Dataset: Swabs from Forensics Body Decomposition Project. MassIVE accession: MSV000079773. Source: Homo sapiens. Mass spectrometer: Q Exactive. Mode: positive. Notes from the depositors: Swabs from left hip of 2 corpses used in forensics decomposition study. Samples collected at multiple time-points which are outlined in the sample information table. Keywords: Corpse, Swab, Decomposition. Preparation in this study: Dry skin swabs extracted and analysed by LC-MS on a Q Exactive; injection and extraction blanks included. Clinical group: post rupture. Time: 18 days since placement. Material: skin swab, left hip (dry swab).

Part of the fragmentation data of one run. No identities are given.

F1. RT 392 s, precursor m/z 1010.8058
>50%:
283.2628; 297.2783; 269.2471; 311.2939
10-50%:
298.2816; 284.2660; 312.2971; 270.2505
<10%:
1010.8079; 98.9845; 95.0859

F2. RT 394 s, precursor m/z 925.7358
>50%:
925.7303
<10%:
311.2939; 312.2975; 283.2626; 284.2660; 313.3001; 297.2786; 298.2815; 270.2507; 269.2468; 641.4578; 285.2690; 299.2850; 314.3042; 89.0601; 133.0874; 642.4672; 271.2585; 117.0923; 95.0868; 85.1024; 87.0454

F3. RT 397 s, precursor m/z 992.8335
>50%:
311.2939; 339.3253
10-50%:
340.3286; 312.2973; 283.2627
<10%:
309.2786; 367.3565

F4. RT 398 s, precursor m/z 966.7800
>50%:
283.2626; 297.2782; 311.2938
10-50%:
269.2470; 298.2816; 284.2660; 312.2970
<10%:
270.2504; 89.0601; 966.7803; 95.0859

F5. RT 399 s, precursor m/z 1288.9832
>50%:
283.2628; 311.2939
10-50%:
312.2973; 284.2662
<10%:
89.0601

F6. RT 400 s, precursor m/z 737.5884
>50%:
737.5892
<10%:
117.0911; 89.0601; 209.0510; 87.0445; 115.0768; 367.3568; 175.1352; 481.3484; 133.0862; 233.1749

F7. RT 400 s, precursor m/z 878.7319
>50%:
283.2628; 297.2784; 311.2939; 269.2471
10-50%:
284.2661; 298.2818; 312.2975; 270.2505
<10%:
878.7299; 131.0702

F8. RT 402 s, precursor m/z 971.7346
>50%:
971.7356
<10%:
311.2934; 312.2972; 284.2661; 95.0861; 283.2679; 313.3058; 89.0610; 109.1029; 264.2726; 98.9856; 121.1027; 81.0712; 298.2871; 270.3192; 535.5292; 200.2392; 133.1024; 87.0452; 715.5076; 299.2885; 161.1339

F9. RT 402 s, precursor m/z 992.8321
>50%:
311.2940; 339.3254
10-50%:
283.2628; 312.2973; 340.3285
<10%:
309.2782; 367.3563

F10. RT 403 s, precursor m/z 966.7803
>50%:
283.2628; 297.2783; 311.2939; 269.2471
10-50%:
284.2660; 298.2816; 312.2972; 270.2504
<10%:
966.7811; 95.0859

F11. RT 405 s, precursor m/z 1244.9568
>50%:
283.2627; 311.2939
10-50%:
284.2661; 312.2972
<10%:
89.0602

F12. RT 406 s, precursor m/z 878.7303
>50%:
283.2626; 297.2781; 311.2938; 269.2470
10-50%:
312.2971; 284.2660; 298.2814; 270.2504
<10%:
878.7281

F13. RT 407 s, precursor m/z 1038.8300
>50%:
311.2940; 297.2784
10-50%:
312.2973; 298.2820
<10%:
283.2628; 325.3099; 1038.8386

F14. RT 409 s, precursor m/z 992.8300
>50%:
311.2939; 339.3253
10-50%:
312.2972; 340.3283; 283.2626
<10%:
367.3566; 992.8331; 295.2628; 309.2784

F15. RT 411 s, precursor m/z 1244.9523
>50%:
283.2627; 311.2939
10-50%:
312.2971; 284.2661
<10%:
89.0601

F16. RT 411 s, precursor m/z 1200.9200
>50%:
283.2626; 311.2938
10-50%:
312.2972; 284.2660
<10%:
89.0601

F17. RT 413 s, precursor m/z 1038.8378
>50%:
311.2939; 297.2784
10-50%:
312.2974; 298.2816
<10%:
283.2629; 95.0860; 1038.8428

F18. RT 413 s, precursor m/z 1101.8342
>50%:
1101.8348
<10%:
312.2972; 200.2372; 313.3003; 311.2940; 117.0911; 817.5662; 270.3198; 818.5811; 175.1351; 81.0713; 95.0870; 89.0610; 314.3098; 233.1782; 115.0765

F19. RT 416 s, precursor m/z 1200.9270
>50%:
283.2626; 311.2938
10-50%:
312.2971; 284.2660

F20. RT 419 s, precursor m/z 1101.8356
>50%:
1101.8344
<10%:
817.5620; 312.2971; 311.2940; 117.0924; 313.3002; 818.5665; 175.1326; 314.3026; 115.0765; 81.0711; 233.1781; 95.0870; 200.2402; 1099.8246

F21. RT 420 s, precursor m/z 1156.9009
>50%:
283.2626; 311.2938
10-50%:
312.2970; 284.2659

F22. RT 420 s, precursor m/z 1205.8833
>50%:
1205.8817
<10%:
283.2628; 312.3029; 284.2710; 311.2937; 313.2995; 949.6503; 921.6112; 285.2742; 922.6329; 314.3076; 950.6524; 98.9855; 81.0709; 91.0552

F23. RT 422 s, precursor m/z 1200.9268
>50%:
283.2626; 311.2939
10-50%:
312.2971; 284.2660

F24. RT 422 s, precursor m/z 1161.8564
>50%:
1161.8564
<10%:
311.2941; 312.2974; 313.3005; 284.2659; 283.2631; 877.5814; 905.6132; 285.2701; 89.0610; 878.6054; 906.6404

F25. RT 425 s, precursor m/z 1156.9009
>50%:
283.2627; 311.2939
10-50%:
312.2971; 284.2660

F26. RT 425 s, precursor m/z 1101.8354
>50%:
1101.8350
<10%:
117.0912; 817.5621; 312.2976; 311.2941; 313.3009; 175.1332; 818.5641; 115.0769; 314.3083; 233.1788; 479.3321

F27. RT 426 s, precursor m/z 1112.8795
>50%:
311.2940; 283.2628
10-50%:
312.2973; 284.2662

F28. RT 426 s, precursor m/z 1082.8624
>50%:
311.2939; 297.2782
10-50%:
283.2626; 312.2972; 298.2815
<10%:
339.3253; 325.3092; 340.3286

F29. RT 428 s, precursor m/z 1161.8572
>50%:
1161.8564
<10%:
312.2973; 311.2938; 284.2661; 905.6153; 877.5858; 283.2624; 285.2739; 313.3000; 906.6223; 878.5881

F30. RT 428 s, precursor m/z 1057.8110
>50%:
1057.8088
<10%:
200.2372; 773.5361; 312.2972; 311.2942; 774.5434; 98.9856; 313.3067; 314.3109; 479.3326; 81.0710; 133.0876
